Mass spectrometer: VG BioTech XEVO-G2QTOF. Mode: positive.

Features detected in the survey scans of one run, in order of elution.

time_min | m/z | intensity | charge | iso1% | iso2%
4.53 | 591.281 | 1.4e3 | - | - | -
4.53 | 594.306 | 1.1e3 | - | - | -
4.53 | 201.164 | 5.0e2 | - | - | -
4.53 | 739.352 | 9.0e2 | - | - | -
4.53 | 119.085 | 8.5e2 | - | - | -
4.53 | 339.104 | 7.3e2 | - | - | -
4.53 | 194.162 | 6.8e2 | - | - | -
4.53 | 207.064 | 5.1e2 | - | - | -
4.54 | 1109.532 | 9.3e2 | - | - | -
4.54 | 374.224 | 7.4e2 | - | - | -
4.54 | 212.172 | 1.2e3 | - | - | -
4.54 | 588.265 | 1.6e3 | - | - | -
4.54 | 339.107 | 7.7e2 | - | - | -
4.54 | 425.307 | 6.9e2 | 1 | 34 | -
4.54 | 622.269 | 6.1e2 | - | - | -
4.54 | 123.116 | 5.2e2 | - | - | -
4.55 | 947.488 | 6.2e2 | - | - | -
4.55 | 235.170 | 5.0e2 | - | - | -
4.55 | 739.341 | 1.0e3 | - | - | -
4.55 | 165.128 | 5.0e2 | - | - | -
4.55 | 738.351 | 9.7e2 | - | - | -
4.55 | 589.268 | 7.8e2 | - | - | -
4.55 | 1178.555 | 5.3e2 | - | - | -
4.55 | 1110.544 | 5.1e2 | - | - | -
4.55 | 740.361 | 4.9e2 | - | - | -
4.55 | 389.123 | 7.5e2 | - | - | -
4.55 | 165.126 | 6.6e2 | - | - | -
4.55 | 147.116 | 5.1e2 | - | - | -
4.56 | 997.489 | 7.2e2 | 1 | 51 | -
4.56 | 1248.599 | 8.6e2 | - | - | -
4.56 | 592.211 | 5.0e2 | - | - | -
4.56 | 1162.453 | 1.6e3 | - | - | -
4.56 | 1178.534 | 7.6e2 | 1 | 90 | 34
4.56 | 997.521 | 6.5e2 | - | - | -
4.56 | 1180.059 | 5.2e2 | - | - | -
4.56 | 549.215 | 1.0e3 | 1 | 26 | -
4.56 | 998.502 | 6.6e2 | - | - | -
4.56 | 1178.545 | 1.1e3 | 2 | 101 | -
4.56 | 401.159 | 7.1e2 | - | - | -
4.56 | 1208.527 | 6.0e2 | - | - | -
4.57 | 294.634 | 9.5e2 | 2 | 56 | -
4.57 | 401.154 | 7.9e2 | - | - | -
4.57 | 285.629 | 7.9e2 | - | - | -
4.57 | 625.777 | 7.9e2 | - | - | -
4.57 | 1145.542 | 5.9e2 | - | - | -
4.57 | 1245.543 | 5.0e2 | 1 | 47 | -
4.57 | 957.894 | 9.1e2 | - | - | -
4.57 | 440.190 | 6.7e2 | - | - | -
4.57 | 1162.465 | 1.2e3 | 1 | 88 | -
4.57 | 755.347 | 5.9e2 | - | - | -
4.57 | 924.398 | 5.1e2 | - | - | -
4.57 | 810.348 | 1.3e3 | - | - | -
4.57 | 1225.513 | 1.3e3 | - | - | -
4.57 | 1227.521 | 5.5e2 | - | - | -
4.57 | 1238.523 | 5.5e2 | - | - | -
4.57 | 628.307 | 5.5e2 | - | - | -
4.57 | 753.331 | 5.1e2 | - | - | -
4.57 | 280.638 | 5.0e2 | - | - | -
4.57 | 1290.498 | 7.5e2 | 1 | 85 | -
4.57 | 1142.532 | 5.3e2 | - | - | -
4.58 | 957.393 | 6.5e2 | 1 | 94 | -
4.58 | 924.893 | 6.3e2 | - | - | -
4.58 | 1144.560 | 9.9e2 | 1 | 76 | -
4.58 | 1226.521 | 8.6e2 | - | - | -
4.58 | 1225.494 | 8.5e2 | - | - | -
4.58 | 1238.050 | 7.2e2 | - | - | -
4.58 | 1238.035 | 1.1e3 | - | - | -
4.58 | 1225.536 | 7.9e2 | - | - | -
4.58 | 440.206 | 7.2e2 | - | - | -
4.58 | 576.286 | 5.7e2 | - | - | -
4.58 | 549.228 | 5.5e2 | - | - | -
4.58 | 185.080 | 5.2e2 | - | - | -
4.58 | 422.193 | 1.2e3 | - | - | -
4.58 | 440.198 | 9.5e2 | - | - | -
4.58 | 594.301 | 8.0e2 | - | - | -
4.58 | 755.340 | 5.6e2 | - | - | -
4.59 | 1236.021 | 1.2e3 | - | - | -
4.59 | 420.183 | 6.5e2 | - | - | -
4.59 | 1250.586 | 5.8e2 | - | - | -
4.59 | 1230.051 | 5.8e2 | - | - | -
4.59 | 547.210 | 5.4e2 | - | - | -
4.59 | 167.070 | 1.1e3 | - | - | -
4.59 | 1229.552 | 1.0e3 | - | - | -
4.59 | 1229.019 | 5.6e2 | - | - | -
4.59 | 1249.573 | 1.2e3 | - | - | -
4.59 | 594.310 | 5.8e2 | - | - | -
4.60 | 1126.545 | 8.6e2 | - | - | -
4.60 | 1222.059 | 6.6e2 | - | - | -
4.60 | 1208.545 | 5.1e2 | - | - | -
4.60 | 1228.537 | 1.5e3 | 2 | 92 | -
4.60 | 277.629 | 1.1e3 | - | - | -
4.60 | 1209.503 | 9.0e2 | - | - | -
4.60 | 547.192 | 6.6e2 | - | - | -
4.60 | 575.276 | 5.2e2 | - | - | -
4.60 | 1220.037 | 1.6e3 | 2 | 125 | -
4.60 | 1208.510 | 1.3e3 | 1 | 71 | -
4.60 | 1211.516 | 8.5e2 | - | - | -
4.60 | 1146.464 | 6.8e2 | - | - | -
4.60 | 433.232 | 5.6e2 | - | - | -
4.61 | 433.235 | 9.0e2 | - | - | -
4.61 | 1211.532 | 7.3e2 | 2 | 203 | -
4.61 | 1176.488 | 6.0e2 | 1 | 111 | -
4.61 | 594.290 | 1.1e3 | - | - | -
4.61 | 609.798 | 1.1e3 | - | - | -
4.61 | 1031.507 | 9.8e2 | - | - | -
4.61 | 424.209 | 9.7e2 | - | - | -
4.61 | 267.174 | 4.9e2 | - | - | -
4.61 | 1128.540 | 1.2e3 | - | - | -
4.61 | 1219.561 | 6.8e2 | - | - | -
4.61 | 547.202 | 6.3e2 | - | - | -
4.61 | 439.192 | 5.1e2 | - | - | -
4.61 | 278.132 | 7.5e2 | - | - | -
4.61 | 919.934 | 5.6e2 | 2 | 84 | -
4.61 | 1210.515 | 5.4e2 | - | - | -
4.61 | 1030.504 | 1.6e3 | - | - | -
4.61 | 1214.054 | 9.5e2 | 2 | 82 | -
4.61 | 1176.469 | 8.7e2 | - | - | -
4.61 | 1219.584 | 7.3e2 | - | - | -
4.61 | 1110.530 | 6.5e2 | - | - | -
4.61 | 994.014 | 5.7e2 | 1 | 43 | -
4.61 | 268.627 | 5.6e2 | - | - | -
4.62 | 609.229 | 6.8e2 | - | - | -
4.62 | 451.247 | 6.5e2 | - | - | -
4.62 | 612.318 | 6.1e2 | - | - | -
4.62 | 1249.548 | 5.9e2 | - | - | -
4.62 | 591.224 | 5.2e2 | - | - | -
4.62 | 1125.482 | 5.0e2 | - | - | -
4.62 | 1129.566 | 1.2e3 | - | - | -
4.62 | 283.170 | 1.0e3 | - | - | -
4.62 | 287.138 | 1.0e3 | - | - | -
4.62 | 295.643 | 8.2e2 | 2 | 41 | -
4.62 | 125.096 | 6.0e2 | - | - | -
4.62 | 1126.516 | 5.8e2 | - | - | -
4.62 | 208.117 | 5.7e2 | 2 | 40 | -
4.62 | 911.934 | 5.3e2 | 2 | 109 | -
4.62 | 430.204 | 5.3e2 | - | - | -
4.62 | 1216.082 | 5.3e2 | - | - | -
4.62 | 1247.588 | 7.7e2 | - | - | -
4.62 | 617.796 | 5.2e2 | - | - | -
4.62 | 753.331 | 1.2e3 | - | - | -
4.62 | 609.238 | 1.0e3 | - | - | -
4.62 | 1204.523 | 7.4e2 | - | - | -
4.62 | 1214.571 | 6.4e2 | - | - | -
4.62 | 1140.513 | 4.9e2 | - | - | -
4.63 | 1129.547 | 9.6e2 | - | - | -
4.63 | 265.159 | 9.4e2 | - | - | -
4.63 | 467.243 | 6.7e2 | - | - | -
4.63 | 1205.052 | 6.3e2 | - | - | -
4.63 | 217.122 | 5.8e2 | - | - | -
4.63 | 1128.560 | 1.4e3 | - | - | -
4.63 | 1212.571 | 9.2e2 | - | - | -
4.63 | 272.639 | 8.6e2 | - | - | -
4.63 | 992.449 | 8.0e2 | - | - | -
4.63 | 125.060 | 5.8e2 | - | - | -
4.63 | 1177.497 | 5.0e2 | - | - | -
4.63 | 1247.573 | 1.0e3 | - | - | -
4.63 | 1129.590 | 6.5e2 | - | - | -
4.63 | 1130.565 | 6.9e2 | - | - | -
4.63 | 485.250 | 9.7e2 | - | - | -
4.63 | 1197.558 | 8.5e2 | 1 | 66 | 60
4.63 | 754.334 | 8.0e2 | 1 | 44 | -
4.64 | 992.429 | 1.4e3 | 1 | 40 | -
4.64 | 1090.529 | 1.3e3 | 1 | 28 | -
4.64 | 1140.585 | 5.0e2 | 1 | 62 | 57
4.64 | 467.239 | 6.7e2 | 1 | 47 | -
4.64 | 1091.029 | 6.2e2 | - | - | -
4.64 | 535.311 | 5.8e2 | 2 | 66 | -
4.64 | 1074.531 | 1.4e3 | - | - | -
4.64 | 554.257 | 7.1e2 | - | - | -
4.64 | 1030.486 | 5.0e2 | - | - | -
4.64 | 1089.522 | 1.4e3 | 2 | 69 | -
4.64 | 577.302 | 9.9e2 | 1 | 46 | -
4.64 | 587.351 | 8.3e2 | - | - | -
4.64 | 1230.646 | 5.6e2 | - | - | -
4.64 | 287.133 | 5.6e2 | - | - | -
4.65 | 534.810 | 1.0e3 | 1 | 38 | -
4.65 | 1083.548 | 6.9e2 | 2 | 89 | -
4.65 | 1074.549 | 1.0e3 | 1 | 52 | -
4.65 | 389.286 | 7.4e2 | - | - | -
4.65 | 312.238 | 6.4e2 | - | - | -
4.65 | 505.211 | 6.0e2 | - | - | -
4.65 | 1083.512 | 5.7e2 | - | - | -
4.65 | 444.315 | 1.2e3 | 1 | 25 | -
4.65 | 1074.515 | 7.6e2 | - | - | -
4.65 | 1064.485 | 1.6e3 | 1 | 49 | 28
4.65 | 606.372 | 1.3e3 | - | - | -
4.65 | 534.803 | 9.1e2 | - | - | -
4.65 | 624.396 | 5.2e2 | - | - | -
4.66 | 626.298 | 1.5e3 | - | - | -
4.66 | 1064.498 | 1.2e3 | 1 | 63 | 40
4.66 | 769.316 | 9.5e2 | - | - | -
4.66 | 444.320 | 1.2e3 | 1 | 25 | -
4.66 | 505.203 | 6.9e2 | - | - | -
4.66 | 767.434 | 9.6e2 | - | - | -
4.66 | 389.282 | 8.7e2 | - | - | -
4.66 | 535.306 | 7.0e2 | - | - | -
4.67 | 309.223 | 9.2e2 | - | - | -
4.67 | 1081.509 | 6.0e2 | - | - | -
4.67 | 767.419 | 1.4e3 | - | - | -
4.67 | 1408.720 | 1.0e3 | 1 | 91 | -
